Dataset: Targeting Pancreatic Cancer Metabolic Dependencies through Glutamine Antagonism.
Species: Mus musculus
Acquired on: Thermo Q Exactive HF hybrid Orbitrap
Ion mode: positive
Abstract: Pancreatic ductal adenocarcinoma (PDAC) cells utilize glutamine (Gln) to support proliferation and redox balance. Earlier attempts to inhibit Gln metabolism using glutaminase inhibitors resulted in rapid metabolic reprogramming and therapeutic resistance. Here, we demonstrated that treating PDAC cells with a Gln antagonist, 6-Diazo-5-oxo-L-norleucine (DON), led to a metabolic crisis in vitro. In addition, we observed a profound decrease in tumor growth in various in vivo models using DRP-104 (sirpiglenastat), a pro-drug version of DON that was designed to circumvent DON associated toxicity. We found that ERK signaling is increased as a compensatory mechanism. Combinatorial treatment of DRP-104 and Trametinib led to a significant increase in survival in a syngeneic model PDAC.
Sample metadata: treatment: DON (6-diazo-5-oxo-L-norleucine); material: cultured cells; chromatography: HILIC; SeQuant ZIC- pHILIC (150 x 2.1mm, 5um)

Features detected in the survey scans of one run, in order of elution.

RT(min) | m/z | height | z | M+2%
9.20 | 78.044 | 5.2e4 | - | -
9.20 | 78.054 | 5.1e4 | - | -
9.20 | 78.033 | 4.1e4 | - | -
9.22 | 78.085 | 2.9e5 | - | -
9.22 | 78.062 | 2.8e5 | - | -
9.22 | 219.018 | 2.5e5 | - | -
9.22 | 241.154 | 2.0e5 | - | -
9.22 | 78.078 | 1.2e5 | - | -
9.22 | 80.050 | 1.1e5 | - | -
9.22 | 78.081 | 1.1e5 | - | -
9.22 | 78.087 | 1.1e5 | - | -
9.22 | 78.065 | 9.5e4 | - | -
9.22 | 487.781 | 8.7e4 | - | -
9.22 | 68.050 | 8.3e4 | - | -
9.22 | 209.139 | 8.1e4 | - | -
9.22 | 78.067 | 7.5e4 | - | -
9.22 | 498.279 | 5.4e4 | - | -
9.22 | 78.117 | 5.3e4 | - | -
9.22 | 78.026 | 4.6e4 | - | -
9.24 | 71.063 | 1.3e5 | - | -
9.24 | 78.038 | 6.8e4 | - | -
9.24 | 93.784 | 5.9e4 | - | -
9.24 | 104.635 | 4.7e4 | - | -
9.24 | 987.997 | 3.8e4 | - | -
9.27 | 160.034 | 2.8e5 | - | -
9.27 | 78.050 | 1.6e5 | - | -
9.27 | 749.618 | 8.3e4 | - | -
9.27 | 216.869 | 7.9e4 | - | -
9.27 | 78.088 | 7.5e4 | - | -
9.27 | 78.107 | 5.8e4 | - | -
9.29 | 122.109 | 2.6e5 | - | -
9.29 | 487.959 | 2.4e5 | - | -
9.29 | 115.799 | 2.1e5 | - | -
9.29 | 70.076 | 1.6e5 | - | -
9.29 | 129.836 | 1.4e5 | - | -
9.29 | 121.994 | 1.4e5 | - | -
9.29 | 130.483 | 1.4e5 | - | -
9.29 | 121.982 | 1.2e5 | - | -
9.29 | 122.012 | 1.2e5 | - | -
9.29 | 157.097 | 1.1e5 | - | -
9.29 | 122.002 | 9.3e4 | - | -
9.29 | 78.076 | 9.2e4 | - | -
9.29 | 70.087 | 6.6e4 | - | -
9.29 | 87.297 | 6.2e4 | - | -
9.29 | 70.044 | 5.8e4 | - | -
9.31 | 138.052 | 2.4e5 | - | -
9.31 | 115.776 | 2.2e5 | 3 | -
9.31 | 116.367 | 2.0e5 | - | -
9.31 | 70.055 | 1.6e5 | - | -
9.31 | 122.032 | 1.2e5 | - | -
9.31 | 78.076 | 1.2e5 | - | -
9.31 | 98.060 | 1.1e5 | - | -
9.31 | 68.050 | 8.7e4 | - | -
9.31 | 78.065 | 8.1e4 | - | -
9.31 | 488.136 | 8.0e4 | - | -
9.31 | 78.052 | 7.5e4 | - | -
9.31 | 78.118 | 4.9e4 | - | -
9.31 | 656.249 | 3.8e4 | - | -
9.31 | 288.202 | 3.6e4 | - | -
9.33 | 116.367 | 2.5e5 | - | -
9.33 | 78.095 | 1.6e5 | - | -
9.33 | 78.090 | 9.7e4 | - | -
9.33 | 122.001 | 8.7e4 | - | -
9.33 | 93.786 | 6.4e4 | - | -
9.33 | 121.920 | 6.0e4 | - | -
9.33 | 93.786 | 4.7e4 | - | -
9.35 | 116.117 | 2.6e5 | - | -
9.35 | 116.087 | 1.9e5 | - | -
9.35 | 130.177 | 1.7e5 | - | -
9.35 | 116.056 | 1.5e5 | - | -
9.35 | 116.090 | 1.3e5 | - | -
9.35 | 78.078 | 1.1e5 | - | -
9.35 | 115.689 | 1.1e5 | - | -
9.35 | 116.454 | 1.1e5 | - | -
9.35 | 122.060 | 1.0e5 | - | -
9.35 | 79.042 | 1.0e5 | - | -
9.35 | 115.865 | 5.4e4 | - | -
9.37 | 122.009 | 2.7e5 | - | -
9.37 | 74.097 | 1.9e5 | - | -
9.37 | 129.809 | 1.6e5 | - | -
9.37 | 940.985 | 1.5e5 | - | -
9.37 | 129.706 | 1.3e5 | - | -
9.37 | 115.690 | 1.3e5 | - | -
9.37 | 130.614 | 1.2e5 | - | -
9.37 | 78.049 | 1.1e5 | - | -
9.37 | 194.048 | 9.4e4 | - | -
9.37 | 73.089 | 7.7e4 | - | -
9.39 | 78.083 | 2.5e5 | - | -
9.39 | 130.511 | 1.6e5 | - | -
9.39 | 78.094 | 1.0e5 | - | -
9.39 | 78.079 | 8.4e4 | - | -
9.39 | 121.992 | 8.3e4 | - | -
9.39 | 488.127 | 6.1e4 | - | -
9.39 | 216.865 | 5.0e4 | - | -
9.39 | 756.551 | 3.7e4 | - | -
9.41 | 78.060 | 2.4e5 | - | -
9.41 | 941.285 | 1.6e5 | - | -
9.41 | 815.633 | 8.5e4 | - | -
9.41 | 109.076 | 7.2e4 | - | -
9.41 | 341.246 | 5.2e4 | - | -
9.41 | 189.123 | 4.6e4 | - | -
9.41 | 167.061 | 4.3e4 | - | -
9.41 | 784.582 | 4.0e4 | - | -
9.44 | 122.008 | 2.6e5 | - | -
9.44 | 78.082 | 2.5e5 | - | -
9.44 | 941.082 | 1.7e5 | - | -
9.44 | 244.094 | 1.6e5 | - | -
9.44 | 487.944 | 1.5e5 | - | -
9.44 | 78.094 | 9.1e4 | - | -
9.44 | 78.048 | 8.8e4 | - | -
9.44 | 126.066 | 8.4e4 | - | -
9.44 | 96.064 | 6.5e4 | - | -
9.44 | 301.494 | 6.0e4 | - | -
9.44 | 785.650 | 4.1e4 | - | -
9.44 | 258.108 | 3.6e4 | - | -
9.46 | 78.071 | 2.7e5 | - | -
9.46 | 121.963 | 2.4e5 | - | -
9.46 | 130.143 | 1.7e5 | - | -
9.46 | 78.059 | 1.7e5 | - | -
9.46 | 130.174 | 1.6e5 | - | -
9.46 | 212.040 | 1.3e5 | - | -
9.46 | 78.077 | 8.6e4 | - | -
9.46 | 131.190 | 7.3e4 | - | -
9.46 | 125.107 | 7.1e4 | - | -
9.46 | 940.781 | 6.8e4 | - | -
9.48 | 121.984 | 2.8e5 | - | -
9.48 | 130.106 | 1.5e5 | - | -
9.48 | 121.065 | 1.2e5 | - | -
9.48 | 147.984 | 6.4e4 | - | -
9.48 | 749.622 | 5.5e4 | - | -
9.48 | 776.642 | 5.0e4 | - | -
9.48 | 166.086 | 5.0e4 | - | -
9.48 | 802.665 | 4.8e4 | - | -
9.48 | 236.080 | 3.8e4 | - | -
9.50 | 78.061 | 2.1e5 | - | -
9.50 | 130.105 | 2.0e5 | - | -
9.50 | 130.134 | 1.9e5 | - | -
9.50 | 768.585 | 1.7e5 | 1 | -
9.50 | 437.131 | 7.0e4 | - | -
9.50 | 400.243 | 6.7e4 | - | -
9.50 | 218.113 | 6.2e4 | - | -
9.50 | 261.144 | 4.3e4 | - | -
9.52 | 78.084 | 2.4e5 | - | -
9.52 | 121.966 | 2.4e5 | - | -
9.52 | 122.010 | 2.4e5 | - | -
9.52 | 78.061 | 2.3e5 | - | -
9.52 | 78.072 | 2.1e5 | - | -
9.52 | 816.644 | 5.6e4 | - | -
9.52 | 137.046 | 5.5e4 | - | -
9.52 | 811.599 | 5.2e4 | - | -
9.52 | 124.039 | 4.1e4 | - | -
9.52 | 836.612 | 4.0e4 | - | -
9.52 | 797.621 | 3.8e4 | - | -
9.55 | 121.989 | 2.2e5 | - | -
9.55 | 78.085 | 2.1e5 | - | -
9.55 | 78.062 | 2.1e5 | - | -
9.55 | 78.074 | 1.8e5 | - | -
9.55 | 121.968 | 1.7e5 | - | -
9.55 | 122.013 | 1.4e5 | - | -
9.55 | 101.070 | 1.3e5 | - | -
9.55 | 144.096 | 1.3e5 | - | -
9.55 | 78.074 | 9.0e4 | - | -
9.55 | 130.178 | 8.8e4 | - | -
9.55 | 132.160 | 5.3e4 | - | -
9.55 | 163.053 | 4.9e4 | - | -
9.55 | 229.154 | 4.6e4 | - | -
9.55 | 130.404 | 3.7e4 | - | -
9.57 | 98.078 | 2.9e5 | - | -
9.57 | 118.065 | 2.7e5 | - | -
9.57 | 129.808 | 2.5e5 | 3 | -
9.57 | 130.512 | 2.3e5 | - | -
9.57 | 121.964 | 2.1e5 | - | -
9.57 | 78.083 | 2.0e5 | - | -
9.57 | 226.044 | 1.8e5 | - | -
9.57 | 748.616 | 1.3e5 | - | -
9.57 | 103.956 | 1.1e5 | - | -
9.57 | 237.911 | 6.6e4 | - | -
9.57 | 211.365 | 6.1e4 | - | -
9.57 | 706.536 | 5.8e4 | - | -
9.57 | 800.650 | 4.9e4 | - | -
9.57 | 103.055 | 4.8e4 | - | -
9.57 | 121.969 | 4.8e4 | - | -
9.57 | 126.073 | 3.4e4 | - | -
9.57 | 129.066 | 3.4e4 | - | -
9.59 | 78.061 | 2.1e5 | - | -
9.59 | 170.092 | 1.3e5 | - | -
9.59 | 173.081 | 1.2e5 | - | -
9.59 | 447.159 | 9.3e4 | - | -
9.59 | 211.982 | 5.7e4 | - | -
9.59 | 284.134 | 5.5e4 | - | -
9.59 | 144.065 | 4.0e4 | - | -
9.59 | 107.049 | 3.4e4 | - | -
9.61 | 72.081 | 2.1e5 | - | -
9.61 | 78.084 | 2.0e5 | - | -
9.61 | 212.040 | 1.6e5 | - | -
9.61 | 88.076 | 1.4e5 | - | -
9.61 | 204.063 | 1.2e5 | - | -
9.61 | 251.054 | 7.6e4 | - | -
9.61 | 92.058 | 6.9e4 | - | -
9.61 | 369.212 | 6.1e4 | - | -
9.61 | 760.617 | 6.0e4 | - | -
9.61 | 129.092 | 5.9e4 | - | -
9.61 | 836.667 | 5.1e4 | - | -
9.61 | 194.117 | 4.4e4 | - | -
9.61 | 182.126 | 4.3e4 | - | -
9.63 | 212.038 | 1.8e5 | - | -
9.63 | 130.198 | 5.3e4 | - | -
9.63 | 138.055 | 4.8e4 | - | -
9.63 | 129.065 | 4.5e4 | - | -
9.63 | 809.584 | 4.3e4 | - | -
9.63 | 816.605 | 4.1e4 | - | -
9.63 | 121.998 | 4.0e4 | - | -
9.63 | 199.069 | 3.6e4 | - | -
9.65 | 121.963 | 1.7e5 | - | -
9.65 | 78.059 | 1.7e5 | - | -
9.65 | 78.082 | 1.6e5 | - | -
9.65 | 122.007 | 1.4e5 | - | -
9.65 | 100.076 | 8.4e4 | - | -
9.65 | 796.617 | 7.8e4 | - | -
9.65 | 129.707 | 6.2e4 | - | -
9.65 | 124.100 | 6.1e4 | - | -
9.65 | 130.190 | 5.5e4 | - | -
9.65 | 182.125 | 5.2e4 | - | -
9.65 | 252.095 | 5.0e4 | - | -
9.65 | 835.664 | 4.7e4 | - | -
9.65 | 228.232 | 4.2e4 | - | -
9.65 | 139.050 | 4.2e4 | - | -
9.65 | 812.613 | 4.1e4 | - | -
9.65 | 121.980 | 4.0e4 | - | -
9.65 | 143.081 | 3.9e4 | - | -
9.65 | 192.156 | 3.9e4 | - | -
9.65 | 821.644 | 3.8e4 | - | -
9.67 | 212.150 | 2.1e5 | - | -
9.67 | 122.009 | 1.6e5 | - | -
9.67 | 130.106 | 1.5e5 | - | -
9.67 | 487.947 | 1.1e5 | - | -
9.67 | 128.071 | 6.9e4 | - | -
9.67 | 230.113 | 6.6e4 | - | -
9.67 | 105.954 | 6.4e4 | - | -
9.67 | 239.138 | 6.3e4 | - | -
9.67 | 177.087 | 6.0e4 | - | -
9.67 | 257.149 | 5.0e4 | - | -
9.67 | 795.628 | 4.7e4 | - | -
9.67 | 742.570 | 4.7e4 | - | -
9.67 | 127.073 | 3.8e4 | - | -
9.69 | 423.181 | 1.8e5 | - | -
9.69 | 329.004 | 6.0e4 | - | -
9.69 | 461.138 | 5.3e4 | - | -
9.69 | 771.607 | 5.3e4 | - | -
9.69 | 100.112 | 5.1e4 | - | -
9.69 | 194.112 | 4.7e4 | - | -
9.69 | 122.002 | 4.6e4 | - | -
9.69 | 211.368 | 4.3e4 | - | -
9.69 | 248.124 | 4.2e4 | - | -
9.69 | 150.077 | 3.9e4 | - | -
9.69 | 110.071 | 3.4e4 | - | -
9.72 | 121.988 | 2.1e5 | - | -
9.72 | 121.965 | 1.6e5 | - | -
9.72 | 160.133 | 1.5e5 | - | -
9.72 | 78.061 | 1.5e5 | - | -
9.72 | 748.617 | 8.5e4 | - | -
9.72 | 204.087 | 7.9e4 | - | -
9.72 | 138.055 | 6.2e4 | - | -
9.72 | 211.983 | 5.4e4 | - | -
9.72 | 811.667 | 5.0e4 | - | -
9.72 | 190.107 | 4.6e4 | - | -
9.72 | 244.079 | 4.4e4 | - | -
9.72 | 283.053 | 4.1e4 | - | -
9.72 | 111.055 | 4.1e4 | - | -
9.72 | 121.943 | 3.9e4 | - | -
9.72 | 371.314 | 3.8e4 | - | -
9.72 | 801.653 | 3.6e4 | - | -
9.74 | 198.089 | 1.4e5 | - | -
9.74 | 123.055 | 1.2e5 | - | -
9.74 | 78.072 | 9.3e4 | - | -
9.74 | 212.033 | 4.2e4 | - | -
9.76 | 129.837 | 6.8e4 | - | -
9.76 | 810.131 | 4.5e4 | - | -
9.78 | 121.985 | 1.4e5 | - | -
9.78 | 174.033 | 1.4e5 | - | -
9.78 | 156.075 | 8.4e4 | - | -
9.78 | 150.077 | 6.7e4 | - | -
9.78 | 142.086 | 5.3e4 | - | -
9.78 | 125.071 | 3.6e4 | - | -
9.78 | 199.623 | 3.4e4 | - | -
9.80 | 213.123 | 1.8e5 | - | -
9.80 | 402.143 | 1.0e5 | - | -
9.80 | 178.040 | 8.7e4 | - | -
9.80 | 243.109 | 7.9e4 | - | -
9.80 | 233.063 | 7.9e4 | - | -
9.80 | 269.110 | 5.5e4 | - | -
9.80 | 120.065 | 4.1e4 | - | -
9.80 | 213.042 | 4.1e4 | - | -
9.80 | 236.081 | 3.9e4 | - | -
9.80 | 95.086 | 3.7e4 | - | -
9.82 | 207.097 | 4.3e4 | - | -
9.84 | 130.068 | 7.5e4 | - | -
9.86 | 212.033 | 4.3e4 | - | -
9.88 | 204.087 | 1.5e5 | - | -
9.88 | 128.954 | 1.3e5 | - | -
9.88 | 371.112 | 9.3e4 | - | -
9.88 | 582.199 | 3.9e4 | - | -
9.88 | 78.095 | 3.4e4 | - | -
9.90 | 130.185 | 1.1e5 | - | -
9.90 | 166.053 | 7.3e4 | - | -
9.90 | 130.512 | 4.3e4 | - | -
9.90 | 186.076 | 4.0e4 | - | -
9.90 | 125.071 | 3.7e4 | - | -
9.93 | 252.048 | 6.4e4 | - | -
9.93 | 212.034 | 5.7e4 | - | -
9.93 | 277.089 | 5.3e4 | - | -
9.93 | 384.178 | 5.2e4 | - | -
9.93 | 212.828 | 4.5e4 | - | -
9.93 | 190.107 | 4.3e4 | - | -
9.93 | 215.175 | 3.8e4 | - | -
9.93 | 375.222 | 3.5e4 | - | -
9.95 | 236.072 | 2.9e5 | 1 | -
9.95 | 121.964 | 6.4e4 | - | -
9.95 | 274.187 | 6.1e4 | - | -
9.95 | 211.424 | 4.0e4 | - | -
9.95 | 212.769 | 3.5e4 | - | -
9.97 | 596.215 | 1.8e5 | 1 | 16
9.97 | 136.062 | 1.3e5 | - | -
9.97 | 121.986 | 9.2e4 | - | -
9.97 | 247.074 | 3.6e4 | - | -
9.99 | 193.095 | 4.7e4 | - | -
9.99 | 407.109 | 3.5e4 | - | -
10.01 | 175.108 | 5.4e4 | - | -
10.05 | 387.123 | 3.7e4 | - | -
10.07 | 212.828 | 3.5e4 | - | -
10.09 | 269.039 | 1.1e5 | - | -
10.09 | 121.990 | 7.1e4 | - | -
10.09 | 122.011 | 6.3e4 | - | -
10.09 | 190.107 | 3.7e4 | - | -
10.12 | 210.018 | 6.5e4 | - | -
10.12 | 78.061 | 6.3e4 | - | -
10.12 | 487.960 | 4.7e4 | - | -
10.12 | 421.104 | 3.8e4 | - | -
10.14 | 145.985 | 1.6e5 | - | -
10.14 | 75.027 | 9.7e4 | - | -
10.14 | 121.988 | 9.6e4 | - | -
10.14 | 78.083 | 6.6e4 | - | -
10.14 | 252.048 | 5.4e4 | - | -
10.14 | 246.181 | 4.2e4 | - | -
10.17 | 212.151 | 1.6e5 | - | -
10.17 | 74.024 | 1.5e5 | - | -
10.17 | 102.055 | 9.5e4 | - | -
10.17 | 384.149 | 6.0e4 | - | -
10.17 | 399.122 | 5.8e4 | - | -
10.19 | 172.067 | 9.9e4 | - | -
10.19 | 199.180 | 7.1e4 | - | -
10.19 | 121.966 | 7.0e4 | - | -
10.19 | 617.218 | 7.0e4 | - | -
10.19 | 204.009 | 6.9e4 | - | -
10.19 | 348.069 | 6.8e4 | - | -
10.19 | 78.072 | 6.1e4 | - | -
10.19 | 377.140 | 5.9e4 | - | -
10.19 | 422.105 | 4.7e4 | - | -
10.19 | 229.191 | 4.5e4 | - | -
10.19 | 109.081 | 4.2e4 | - | -
10.21 | 270.119 | 7.7e4 | - | -
10.21 | 222.097 | 5.1e4 | - | -
10.21 | 322.105 | 4.9e4 | - | -
10.23 | 224.112 | 1.0e5 | - | -
10.23 | 147.076 | 5.7e4 | - | -
10.23 | 229.191 | 5.2e4 | - | -
10.25 | 98.985 | 1.3e5 | - | -
10.25 | 88.076 | 1.1e5 | - | -
10.27 | 222.997 | 1.5e5 | - | -
10.27 | 121.963 | 5.7e4 | - | -
10.27 | 101.017 | 4.6e4 | - | -
10.30 | 349.117 | 1.1e5 | - | -
10.30 | 86.061 | 7.7e4 | - | -
10.30 | 211.984 | 5.3e4 | - | -
10.30 | 151.029 | 4.7e4 | - | -
10.30 | 106.086 | 3.7e4 | - | -
10.30 | 254.069 | 3.4e4 | - | -
10.32 | 405.198 | 5.9e4 | - | -
10.32 | 275.134 | 5.7e4 | - | -
10.32 | 227.050 | 5.0e4 | - | -
10.32 | 234.108 | 4.7e4 | - | -
10.32 | 416.155 | 4.6e4 | - | -
10.32 | 193.095 | 3.5e4 | - | -
10.34 | 309.041 | 1.2e5 | - | -
10.34 | 204.098 | 8.5e4 | - | -
10.34 | 264.107 | 5.0e4 | - | -
10.37 | 112.087 | 2.5e5 | - | -
10.37 | 212.039 | 1.7e5 | - | -
10.37 | 121.983 | 6.8e4 | - | -
10.37 | 187.071 | 4.5e4 | - | -
10.41 | 78.083 | 5.6e4 | - | -
10.41 | 221.042 | 5.3e4 | - | -
10.41 | 193.134 | 5.0e4 | - | -
10.41 | 229.118 | 3.6e4 | - | -
10.44 | 289.048 | 5.4e4 | - | -
10.44 | 121.966 | 5.1e4 | - | -
10.46 | 362.100 | 1.3e5 | - | -
10.46 | 292.035 | 7.1e4 | - | -
10.46 | 313.175 | 4.6e4 | - | -
10.46 | 185.053 | 4.4e4 | - | -
